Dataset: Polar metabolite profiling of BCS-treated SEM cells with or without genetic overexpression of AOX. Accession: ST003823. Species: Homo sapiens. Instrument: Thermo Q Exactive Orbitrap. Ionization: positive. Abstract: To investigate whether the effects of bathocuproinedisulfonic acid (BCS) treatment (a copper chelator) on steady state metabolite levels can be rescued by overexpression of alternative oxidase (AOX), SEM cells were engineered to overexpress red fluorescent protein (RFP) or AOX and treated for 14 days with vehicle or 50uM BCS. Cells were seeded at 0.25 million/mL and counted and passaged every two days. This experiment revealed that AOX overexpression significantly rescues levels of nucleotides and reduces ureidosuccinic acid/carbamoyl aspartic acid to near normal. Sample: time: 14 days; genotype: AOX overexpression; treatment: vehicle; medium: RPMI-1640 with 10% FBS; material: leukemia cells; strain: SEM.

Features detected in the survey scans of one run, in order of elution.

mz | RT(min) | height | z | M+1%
90.108 | 4.87 | 9.9e4 | - | -
380.982 | 4.87 | 6.8e4 | - | -
438.375 | 4.87 | 5.3e4 | - | -
194.084 | 4.87 | 5.2e4 | - | -
313.174 | 4.87 | 4.0e4 | - | -
158.117 | 4.89 | 2.4e5 | - | -
193.083 | 4.89 | 1.4e5 | - | -
413.774 | 4.89 | 1.0e5 | - | -
159.076 | 4.89 | 7.8e4 | - | -
184.096 | 4.89 | 7.7e4 | - | -
207.158 | 4.89 | 6.2e4 | - | -
174.056 | 4.89 | 5.4e4 | - | -
156.101 | 4.89 | 4.1e4 | - | -
337.012 | 4.89 | 3.9e4 | - | -
125.071 | 4.92 | 2.4e5 | - | -
245.094 | 4.92 | 7.7e4 | - | -
792.942 | 4.92 | 6.4e4 | - | -
174.112 | 4.92 | 5.6e4 | - | -
314.146 | 4.92 | 4.2e4 | - | -
350.001 | 4.94 | 3.0e5 | - | -
229.154 | 4.94 | 4.9e4 | - | -
610.978 | 4.97 | 5.2e4 | - | -
152.128 | 4.97 | 4.8e4 | - | -
115.050 | 4.97 | 4.1e4 | - | -
354.334 | 4.97 | 4.0e4 | - | -
223.096 | 4.97 | 3.8e4 | - | -
355.004 | 4.99 | 8.6e4 | - | -
320.998 | 4.99 | 8.6e4 | - | -
758.211 | 4.99 | 6.1e4 | - | -
154.049 | 4.99 | 4.1e4 | - | -
128.107 | 5.02 | 6.6e4 | - | -
279.179 | 5.02 | 4.5e4 | - | -
326.251 | 5.02 | 4.3e4 | - | -
190.086 | 5.02 | 4.0e4 | - | -
219.174 | 5.02 | 3.9e4 | - | -
89.079 | 5.04 | 6.3e4 | - | -
544.032 | 5.07 | 2.1e5 | - | -
83.060 | 5.07 | 1.9e5 | - | -
176.104 | 5.07 | 1.4e5 | - | -
175.116 | 5.07 | 1.1e5 | - | -
131.049 | 5.07 | 1.1e5 | - | -
199.116 | 5.07 | 9.7e4 | - | -
114.072 | 5.07 | 8.4e4 | - | -
217.139 | 5.07 | 7.0e4 | - | -
354.011 | 5.07 | 6.0e4 | - | -
91.054 | 5.07 | 5.9e4 | - | -
186.075 | 5.07 | 5.5e4 | - | -
252.996 | 5.07 | 4.9e4 | - | -
227.163 | 5.07 | 4.8e4 | - | -
111.081 | 5.09 | 4.2e5 | - | -
231.097 | 5.09 | 1.8e5 | - | -
403.002 | 5.09 | 6.9e4 | - | -
98.077 | 5.09 | 6.9e4 | - | -
169.018 | 5.09 | 5.2e4 | - | -
71.085 | 5.09 | 4.7e4 | - | -
140.079 | 5.11 | 2.2e5 | - | -
572.081 | 5.11 | 2.1e5 | - | -
118.065 | 5.11 | 1.7e5 | - | -
562.053 | 5.11 | 1.1e5 | - | -
178.117 | 5.11 | 8.8e4 | - | -
103.054 | 5.11 | 7.6e4 | - | -
380.982 | 5.11 | 6.5e4 | - | -
216.086 | 5.11 | 5.6e4 | - | -
152.107 | 5.11 | 5.1e4 | - | -
252.086 | 5.11 | 4.2e4 | - | -
112.075 | 5.11 | 3.9e4 | - | -
414.225 | 5.14 | 1.6e5 | - | -
201.086 | 5.14 | 1.5e5 | - | -
169.084 | 5.14 | 1.0e5 | - | -
124.063 | 5.14 | 6.2e4 | - | -
212.089 | 5.14 | 5.4e4 | - | -
545.035 | 5.14 | 5.0e4 | - | -
121.028 | 5.14 | 3.9e4 | - | -
90.218 | 5.16 | 5.3e4 | - | -
191.027 | 5.16 | 4.8e4 | - | -
144.065 | 5.16 | 4.2e4 | - | -
158.089 | 5.19 | 1.7e5 | - | -
176.106 | 5.19 | 1.2e5 | - | -
103.054 | 5.19 | 1.0e5 | - | -
214.071 | 5.19 | 5.1e4 | - | -
156.065 | 5.19 | 4.7e4 | - | -
144.174 | 5.19 | 4.5e4 | - | -
151.060 | 5.19 | 4.1e4 | - | -
202.071 | 5.21 | 2.1e5 | - | -
415.970 | 5.21 | 9.8e4 | - | -
174.106 | 5.21 | 8.4e4 | - | -
132.065 | 5.21 | 5.5e4 | - | -
582.022 | 5.21 | 4.5e4 | - | -
83.060 | 5.24 | 1.6e5 | - | -
111.091 | 5.24 | 1.6e5 | - | -
155.056 | 5.24 | 7.7e4 | - | -
397.978 | 5.24 | 5.5e4 | - | -
356.278 | 5.24 | 4.5e4 | - | -
157.060 | 5.24 | 4.5e4 | - | -
200.037 | 5.24 | 4.4e4 | - | -
760.951 | 5.26 | 7.1e4 | - | -
245.094 | 5.26 | 6.3e4 | - | -
358.366 | 5.26 | 4.5e4 | - | -
157.133 | 5.26 | 4.2e4 | - | -
84.044 | 5.26 | 4.0e4 | - | -
328.009 | 5.26 | 3.9e4 | - | -
150.000 | 5.28 | 1.2e5 | - | -
200.175 | 5.28 | 6.7e4 | - | -
413.917 | 5.28 | 6.1e4 | - | -
434.331 | 5.28 | 5.7e4 | - | -
211.096 | 5.28 | 5.5e4 | - | -
157.086 | 5.28 | 4.8e4 | - | -
459.973 | 5.31 | 8.3e4 | - | -
414.089 | 5.31 | 7.9e4 | - | -
165.090 | 5.31 | 4.1e4 | - | -
414.065 | 5.33 | 8.9e4 | - | -
418.946 | 5.33 | 4.5e4 | - | -
315.121 | 5.36 | 1.6e5 | - | -
123.080 | 5.36 | 1.3e5 | - | -
312.113 | 5.36 | 7.3e4 | - | -
94.045 | 5.36 | 6.7e4 | - | -
166.097 | 5.36 | 6.6e4 | - | -
830.896 | 5.36 | 6.3e4 | - | -
789.610 | 5.36 | 6.2e4 | - | -
198.148 | 5.36 | 5.2e4 | - | -
159.185 | 5.36 | 4.7e4 | - | -
142.086 | 5.36 | 4.3e4 | - | -
870.937 | 5.38 | 6.4e4 | 1 | 49
377.164 | 5.38 | 5.1e4 | - | -
384.292 | 5.38 | 3.8e4 | - | -
414.227 | 5.41 | 2.0e5 | - | -
212.100 | 5.41 | 4.0e4 | - | -
413.966 | 5.43 | 4.5e5 | - | -
173.091 | 5.43 | 3.5e5 | - | -
103.500 | 5.43 | 2.0e5 | - | -
86.096 | 5.43 | 1.9e5 | - | -
413.781 | 5.43 | 1.9e5 | - | -
350.985 | 5.43 | 1.2e5 | - | -
165.995 | 5.43 | 8.3e4 | - | -
228.122 | 5.43 | 4.0e4 | - | -
144.101 | 5.45 | 8.2e4 | - | -
413.941 | 5.50 | 9.5e4 | - | -
310.109 | 5.50 | 4.0e4 | - | -
414.027 | 5.53 | 5.4e5 | - | -
414.040 | 5.53 | 4.4e5 | - | -
396.977 | 5.53 | 2.5e5 | - | -
413.958 | 5.53 | 2.3e5 | - | -
414.056 | 5.53 | 1.4e5 | - | -
351.997 | 5.53 | 4.5e4 | - | -
139.111 | 5.53 | 4.3e4 | - | -
330.006 | 5.53 | 4.2e4 | - | -
414.220 | 5.55 | 1.5e5 | - | -
810.002 | 5.55 | 8.0e4 | - | -
684.194 | 5.55 | 6.9e4 | - | -
116.143 | 5.55 | 6.3e4 | - | -
141.091 | 5.55 | 6.2e4 | - | -
428.019 | 5.58 | 7.0e4 | - | -
395.992 | 5.58 | 6.0e4 | - | -
227.127 | 5.58 | 4.5e4 | - | -
177.054 | 5.58 | 4.5e4 | - | -
192.086 | 5.60 | 9.6e4 | - | -
778.962 | 5.63 | 7.1e4 | - | -
202.016 | 5.63 | 4.0e4 | - | -
132.096 | 5.65 | 6.9e4 | - | -
103.750 | 5.65 | 5.6e4 | - | -
165.090 | 5.65 | 4.0e4 | - | -
395.967 | 5.65 | 3.9e4 | - | -
89.996 | 5.67 | 4.8e5 | - | -
149.059 | 5.67 | 3.5e5 | - | -
382.998 | 5.67 | 2.8e5 | - | -
103.500 | 5.67 | 2.4e5 | - | -
417.995 | 5.67 | 2.2e5 | - | -
442.035 | 5.67 | 1.7e5 | - | -
89.995 | 5.67 | 1.6e5 | - | -
368.009 | 5.67 | 1.5e5 | - | -
90.108 | 5.67 | 1.4e5 | - | -
239.065 | 5.67 | 1.2e5 | - | -
182.190 | 5.67 | 1.1e5 | - | -
569.169 | 5.67 | 1.1e5 | - | -
382.014 | 5.67 | 5.7e4 | - | -
90.218 | 5.67 | 5.3e4 | - | -
830.898 | 5.67 | 5.0e4 | - | -
535.090 | 5.70 | 3.0e5 | - | -
128.045 | 5.70 | 9.4e4 | - | -
392.982 | 5.70 | 8.1e4 | - | -
133.107 | 5.70 | 4.6e4 | - | -
528.073 | 5.72 | 4.8e5 | 1 | 33
124.039 | 5.72 | 1.3e5 | - | -
581.007 | 5.72 | 8.3e4 | - | -
304.065 | 5.72 | 7.1e4 | - | -
355.004 | 5.72 | 4.5e4 | - | -
394.013 | 5.75 | 3.0e5 | 1 | 14
403.003 | 5.75 | 2.1e5 | - | -
398.974 | 5.75 | 1.7e5 | - | -
160.042 | 5.75 | 1.5e5 | - | -
511.137 | 5.75 | 8.4e4 | - | -
260.076 | 5.75 | 7.4e4 | - | -
171.076 | 5.75 | 7.4e4 | - | -
354.011 | 5.75 | 5.9e4 | - | -
123.013 | 5.75 | 5.1e4 | - | -
320.044 | 5.75 | 5.0e4 | - | -
172.169 | 5.75 | 4.7e4 | - | -
127.050 | 5.75 | 4.6e4 | - | -
128.064 | 5.77 | 4.2e5 | - | -
275.087 | 5.77 | 3.2e5 | 1 | 13
